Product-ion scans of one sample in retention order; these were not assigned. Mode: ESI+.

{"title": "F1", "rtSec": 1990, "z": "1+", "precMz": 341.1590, "peakList": {"54.9860": 14,"56.9701": 9,"70.9741": 7,"73.0210": 47,"81.1050": 7,"91.0800": 49,"95.0700": 6,"99.0871": 100,"324.8550": 11,"325.2231": 11}}

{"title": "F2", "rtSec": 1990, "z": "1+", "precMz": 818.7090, "peakList": {"184.0860": 100,"185.1431": 25,"186.0640": 18,"635.5421": 7,"759.6321": 5}}

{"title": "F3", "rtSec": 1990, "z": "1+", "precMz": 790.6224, "peakList": {"86.0611": 6,"184.1431": 100,"185.0730": 21,"186.0270": 12,"731.5580": 10}}

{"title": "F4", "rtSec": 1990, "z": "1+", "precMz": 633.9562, "peakList": {"264.2891": 17,"265.2730": 11,"392.4810": 13,"393.4190": 18,"425.8550": 16,"468.0410": 8,"509.8911": 10,"524.7941": 9,"551.9570": 16,"615.6460": 100}}

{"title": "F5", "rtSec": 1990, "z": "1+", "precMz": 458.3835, "peakList": {"88.0800": 19,"109.0661": 18,"127.0790": 100,"139.0711": 16,"181.0560": 47,"185.1630": 14,"199.0341": 35,"203.0480": 39,"308.3400": 47,"402.3410": 13}}

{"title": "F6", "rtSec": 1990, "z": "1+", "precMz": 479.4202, "peakList": {"87.9680": 25,"142.0110": 100,"148.9390": 9,"221.1140": 10,"224.9180": 11,"225.9061": 8,"227.1100": 9,"239.0181": 9,"241.0840": 10,"372.0470": 10}}

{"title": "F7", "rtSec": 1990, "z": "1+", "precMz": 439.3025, "peakList": {"56.9680": 8,"327.1211": 86,"379.3030": 5,"383.1270": 100}}

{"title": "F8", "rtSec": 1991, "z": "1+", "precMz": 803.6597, "peakList": {"184.0170": 100,"185.1131": 22,"185.9990": 9,"644.6500": 17,"803.6630": 4}}

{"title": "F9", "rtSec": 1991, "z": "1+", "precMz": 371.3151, "peakList": {"73.0340": 87,"91.0450": 91,"110.9560": 29,"129.0630": 33,"130.0410": 21,"149.0610": 26,"284.9710": 67,"287.0521": 100,"355.1640": 24,"356.8640": 44}}

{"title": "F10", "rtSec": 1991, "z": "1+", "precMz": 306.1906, "peakList": {"57.0280": 10,"73.0210": 20,"88.1111": 19,"99.0360": 100,"113.1040": 11,"135.0750": 6,"164.0090": 14,"165.0441": 9,"219.1270": 7,"260.1480": 7}}

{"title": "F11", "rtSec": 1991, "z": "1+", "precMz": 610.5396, "peakList": {"83.0300": 15,"239.2961": 12,"288.2230": 14,"299.1910": 17,"313.2760": 38,"337.2820": 19,"339.2751": 16,"354.9780": 100,"575.5690": 54,"592.6010": 26}}

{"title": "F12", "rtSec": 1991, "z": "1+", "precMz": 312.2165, "peakList": {"56.9421": 100,"165.1290": 26,"221.0450": 49,"222.1160": 73,"225.0250": 24,"225.9660": 28,"238.9450": 33,"240.0140": 91,"249.1801": 65,"277.2690": 29}}

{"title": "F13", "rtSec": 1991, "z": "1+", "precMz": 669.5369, "peakList": {"501.3620": 15,"557.5280": 100,"613.5281": 42}}

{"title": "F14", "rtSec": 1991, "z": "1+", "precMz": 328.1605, "peakList": {"56.9990": 10,"70.9631": 11,"72.9850": 10,"98.9690": 26,"221.0990": 80,"224.8591": 20,"225.1640": 14,"233.0250": 9,"234.0880": 11,"238.9720": 100}}

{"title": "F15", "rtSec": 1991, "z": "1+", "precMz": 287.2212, "peakList": {"56.9290": 19,"69.0230": 45,"72.9500": 28,"81.0191": 16,"97.0011": 16,"99.0760": 100,"111.0881": 41,"160.9980": 16,"203.1270": 15,"269.1420": 24}}

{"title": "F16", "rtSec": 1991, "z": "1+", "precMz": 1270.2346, "peakList": {"264.2751": 100,"280.2190": 39,"605.6270": 64,"612.8381": 37,"630.5510": 35,"631.5540": 24,"646.5950": 39,"649.7780": 26,"702.3450": 38,"950.3500": 25}}

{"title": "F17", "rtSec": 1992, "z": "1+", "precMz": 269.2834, "peakList": {"56.9690": 8,"69.0230": 4,"81.0250": 5,"83.0660": 5,"99.0601": 100}}

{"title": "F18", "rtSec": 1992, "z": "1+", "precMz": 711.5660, "peakList": {"85.1070": 5,"94.9740": 5,"225.2760": 6,"506.9690": 4,"543.2670": 12,"570.6490": 100,"598.5160": 5,"599.4451": 85,"599.8860": 7,"655.6520": 39}}

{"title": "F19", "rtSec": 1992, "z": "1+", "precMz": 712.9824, "peakList": {"264.2090": 29,"353.6560": 27,"381.9290": 44,"423.9181": 31,"465.7210": 50,"466.1551": 25,"480.9951": 32,"507.9450": 100,"511.7720": 31,"575.9330": 29}}

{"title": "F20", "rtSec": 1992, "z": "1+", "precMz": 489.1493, "peakList": {"104.9510": 91,"119.0281": 25,"123.0440": 100,"241.0630": 19,"328.1550": 18,"377.1770": 25,"400.9320": 41,"411.1451": 67,"418.9550": 66,"433.2770": 31}}

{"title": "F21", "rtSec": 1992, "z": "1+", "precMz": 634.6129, "peakList": {"250.2470": 19,"252.2010": 28,"264.2461": 100,"282.3330": 15,"337.3481": 12,"426.8200": 15,"468.8070": 14,"510.9540": 19,"616.6440": 45,"634.6110": 47}}

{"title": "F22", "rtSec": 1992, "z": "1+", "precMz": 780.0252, "peakList": {"146.9190": 49,"184.0590": 100,"416.3060": 8,"575.6240": 39,"597.4520": 74,"610.0970": 14,"655.5530": 18,"655.9240": 14,"721.4890": 41,"762.4031": 7}}

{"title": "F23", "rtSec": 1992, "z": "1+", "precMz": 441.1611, "peakList": {"97.0400": 7,"99.0100": 100,"159.0561": 14,"265.2750": 9,"315.2130": 10,"352.1230": 28,"356.7680": 16,"381.4130": 11,"385.1811": 14,"398.7180": 8}}

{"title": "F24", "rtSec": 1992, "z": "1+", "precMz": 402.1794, "peakList": {"99.0630": 100,"100.0241": 39,"221.0000": 33,"222.0670": 42,"225.0121": 62,"226.0361": 68,"239.0830": 52,"240.0720": 57,"296.1210": 60,"299.9770": 37}}

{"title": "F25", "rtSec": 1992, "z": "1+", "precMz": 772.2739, "peakList": {"86.0790": 11,"146.9491": 23,"184.0820": 41,"314.3190": 51,"315.3160": 100,"509.8840": 13,"570.6010": 22,"592.6100": 50,"634.6160": 13,"716.5891": 24}}

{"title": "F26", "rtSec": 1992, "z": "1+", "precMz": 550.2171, "peakList": {"222.9650": 11,"239.0420": 12,"240.1010": 12,"241.1151": 8,"356.9020": 22,"384.7711": 100,"426.7890": 65,"468.7910": 41,"497.2550": 11,"510.8900": 12}}

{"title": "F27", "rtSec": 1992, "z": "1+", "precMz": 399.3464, "peakList": {"57.0620": 71,"71.0900": 43,"88.0450": 60,"111.0331": 48,"199.0120": 47,"249.1730": 95,"267.1970": 100,"277.1960": 73,"295.1180": 54,"372.7800": 72}}

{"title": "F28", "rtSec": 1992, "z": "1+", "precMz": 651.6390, "peakList": {"263.3160": 100,"264.2570": 80,"265.2600": 61,"266.2980": 25,"282.1701": 15,"467.8750": 25,"509.8810": 15,"524.9740": 19,"551.9960": 50,"633.5850": 51}}

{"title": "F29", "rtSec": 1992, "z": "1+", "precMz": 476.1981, "peakList": {"142.0580": 100,"148.9301": 38,"202.0280": 29,"225.0450": 20,"226.1130": 30,"226.9000": 23,"239.0530": 22,"241.0500": 61,"372.0350": 33,"461.3030": 21}}

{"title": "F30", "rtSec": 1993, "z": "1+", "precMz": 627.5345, "peakList": {"71.0180": 21,"81.0310": 23,"91.1270": 15,"95.0161": 40,"97.0740": 16,"119.1340": 15,"226.9570": 13,"239.1700": 19,"241.0980": 14,"341.3190": 100}}

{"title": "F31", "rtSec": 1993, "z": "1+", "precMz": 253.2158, "peakList": {"56.9980": 73,"69.0530": 43,"81.1090": 41,"82.9270": 39,"85.0820": 32,"95.1010": 58,"99.0001": 100,"141.0881": 65,"179.0690": 46,"197.1290": 88}}

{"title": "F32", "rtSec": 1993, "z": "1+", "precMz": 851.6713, "peakList": {"86.1060": 4,"184.0811": 100,"185.1501": 10,"668.5410": 12,"668.9080": 6,"792.5850": 14}}

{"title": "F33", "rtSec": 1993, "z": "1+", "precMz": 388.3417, "peakList": {"56.9460": 16,"71.0450": 15,"101.0980": 25,"111.0031": 62,"128.9940": 100,"147.0000": 47,"225.0590": 7,"226.8401": 9,"284.9351": 14,"355.1360": 19}}

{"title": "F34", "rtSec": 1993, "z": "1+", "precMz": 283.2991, "peakList": {"54.9401": 11,"88.1180": 38,"142.0401": 100}}

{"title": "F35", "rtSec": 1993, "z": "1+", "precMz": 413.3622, "peakList": {"56.9200": 43,"71.0180": 78,"110.9630": 53,"115.0431": 40,"129.0721": 61,"189.0790": 59,"203.2160": 49,"301.0390": 100,"301.3621": 65,"313.1930": 51}}

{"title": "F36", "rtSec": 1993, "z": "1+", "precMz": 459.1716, "peakList": {"158.9951": 82,"167.0030": 32,"221.0401": 29,"222.1451": 40,"225.0890": 58,"226.0291": 35,"239.0730": 25,"240.0690": 37,"299.9130": 29,"383.3180": 100}}

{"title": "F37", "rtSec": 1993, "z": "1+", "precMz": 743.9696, "peakList": {"184.0300": 73,"427.7101": 26,"454.8030": 23,"469.7040": 19,"496.7830": 39,"511.8120": 65,"525.8160": 19,"538.9260": 100,"578.7831": 21,"620.9910": 60}}

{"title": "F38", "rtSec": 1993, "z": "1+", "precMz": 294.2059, "peakList": {"56.9271": 23,"101.0250": 12,"123.0460": 15,"124.0181": 11,"156.9380": 7,"161.0780": 36,"165.0011": 20,"174.9381": 9,"203.0730": 37,"221.1260": 100}}

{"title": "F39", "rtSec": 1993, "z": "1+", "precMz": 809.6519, "peakList": {"86.0751": 8,"146.9050": 5,"184.0661": 100,"185.0650": 13,"626.5840": 18,"750.5720": 13,"809.6490": 12}}

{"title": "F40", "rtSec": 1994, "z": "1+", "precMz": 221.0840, "peakList": {"56.9421": 7,"72.9721": 13,"75.0260": 4,"91.1100": 12,"93.0490": 6,"135.1100": 4,"148.9610": 100,"176.9710": 7,"209.0031": 5}}

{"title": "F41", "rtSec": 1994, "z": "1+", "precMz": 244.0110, "peakList": {"54.9821": 75,"72.9810": 25,"83.0871": 100,"111.9240": 6,"131.9531": 4,"159.9870": 16,"187.9621": 6,"198.0381": 5,"215.9810": 14,"226.1131": 7}}

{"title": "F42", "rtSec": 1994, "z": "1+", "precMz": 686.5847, "peakList": {"72.9650": 7,"97.1071": 8,"111.0430": 7,"283.2780": 8,"428.9821": 7,"454.7180": 11,"523.4580": 25,"557.4141": 7,"571.6470": 100,"668.7850": 10}}

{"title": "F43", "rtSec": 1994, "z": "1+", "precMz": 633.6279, "peakList": {"252.3120": 11,"262.2831": 14,"263.2791": 36,"264.2710": 100,"265.2500": 69,"266.3250": 7,"282.3270": 18,"283.2940": 15,"509.9530": 6,"615.6620": 32}}

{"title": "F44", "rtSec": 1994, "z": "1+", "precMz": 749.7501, "peakList": {"146.9350": 28,"184.0450": 87,"185.1080": 15,"262.2451": 100,"264.1540": 20,"280.2431": 14,"603.5170": 17,"612.9971": 9,"625.5361": 66,"630.6630": 63}}

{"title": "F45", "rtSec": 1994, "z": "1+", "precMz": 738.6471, "peakList": {"81.1120": 7,"85.9990": 6,"184.0771": 100,"185.1550": 26,"186.0720": 11,"313.1770": 5,"467.1451": 6,"599.6280": 16,"617.8560": 4,"681.4690": 10}}

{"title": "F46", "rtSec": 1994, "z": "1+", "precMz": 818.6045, "peakList": {"86.1230": 8,"184.1070": 100,"185.1520": 23,"186.0890": 11,"636.4691": 10,"760.6310": 16}}

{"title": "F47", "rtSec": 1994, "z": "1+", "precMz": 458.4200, "peakList": {"88.0780": 11,"109.1060": 17,"127.0880": 100,"152.9310": 17,"181.0930": 39,"184.9670": 8,"199.1430": 21,"203.0990": 62,"315.1570": 8,"358.9410": 10}}

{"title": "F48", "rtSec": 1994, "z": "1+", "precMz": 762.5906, "peakList": {"86.0680": 5,"184.1451": 100,"185.0930": 28,"186.0650": 11}}

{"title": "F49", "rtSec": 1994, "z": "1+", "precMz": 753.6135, "peakList": {"184.0930": 100,"185.0831": 24,"186.0970": 12,"570.5710": 7}}

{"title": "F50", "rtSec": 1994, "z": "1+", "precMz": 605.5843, "peakList": {"236.2021": 11,"252.2000": 10,"264.2740": 100,"265.2361": 89,"282.2940": 15,"283.2070": 14,"299.2810": 49,"346.3720": 52,"570.5870": 50,"605.5770": 45}}

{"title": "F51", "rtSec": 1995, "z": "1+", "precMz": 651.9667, "peakList": {"262.1880": 54,"263.2690": 66,"264.2690": 100,"265.2780": 58,"467.8200": 37,"509.8850": 87,"524.9580": 43,"551.9980": 96,"584.0670": 41,"633.7261": 62}}

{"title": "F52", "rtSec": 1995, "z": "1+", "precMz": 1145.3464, "peakList": {"167.0390": 14,"285.0290": 42,"286.1390": 17,"298.9160": 31,"299.2531": 25,"355.0681": 100,"356.0610": 49,"358.9780": 88,"359.8221": 16,"429.1331": 18}}

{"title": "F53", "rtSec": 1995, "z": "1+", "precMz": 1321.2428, "peakList": {"670.4800": 19,"670.8460": 17,"671.6270": 100,"672.6550": 62,"673.7130": 38}}

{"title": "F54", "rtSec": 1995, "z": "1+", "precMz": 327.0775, "peakList": {"73.0440": 13,"99.0680": 22,"110.9830": 7,"221.1690": 83,"224.8830": 21,"225.1870": 23,"227.1621": 8,"234.0940": 8,"239.0230": 100,"310.1460": 6}}

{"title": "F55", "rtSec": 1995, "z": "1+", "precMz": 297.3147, "peakList": {"54.9181": 37,"57.0431": 41,"69.0620": 26,"72.9580": 25,"81.0461": 27,"83.0881": 28,"91.0260": 25,"97.0911": 29,"225.0670": 33,"227.0800": 100}}

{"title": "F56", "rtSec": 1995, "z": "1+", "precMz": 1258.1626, "peakList": {"359.2730": 8,"560.4050": 11,"611.6111": 15,"621.6570": 9,"655.5440": 10,"670.5410": 30,"671.7040": 100,"672.5551": 11,"732.6080": 9,"832.9360": 8}}

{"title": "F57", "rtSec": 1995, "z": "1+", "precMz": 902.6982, "peakList": {"86.1160": 21,"146.9960": 24,"184.1090": 100,"428.3470": 4,"603.7460": 9,"625.4720": 6,"697.6560": 25,"719.6481": 46,"834.7600": 11,"843.6470": 85}}

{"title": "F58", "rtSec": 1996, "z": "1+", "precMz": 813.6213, "peakList": {"184.0440": 100,"185.0200": 5,"264.2890": 27,"265.2581": 16,"633.6700": 7,"795.7540": 5}}

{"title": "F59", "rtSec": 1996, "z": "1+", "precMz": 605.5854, "peakList": {"264.2850": 66,"265.3150": 95,"266.2541": 90,"283.2450": 23,"299.2630": 54,"300.2350": 62,"346.3490": 36,"347.2531": 75,"571.6091": 100,"588.5861": 42}}

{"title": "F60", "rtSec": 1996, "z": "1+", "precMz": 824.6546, "peakList": {"86.0870": 5,"184.0011": 100,"184.9810": 7,"305.9810": 5,"642.6440": 12,"766.5701": 14}}

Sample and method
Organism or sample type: Homo sapiens
Acquired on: Orbitrap Eclipse
Material: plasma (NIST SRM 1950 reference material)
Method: MS/MS in quadrupole linear ion trap
Data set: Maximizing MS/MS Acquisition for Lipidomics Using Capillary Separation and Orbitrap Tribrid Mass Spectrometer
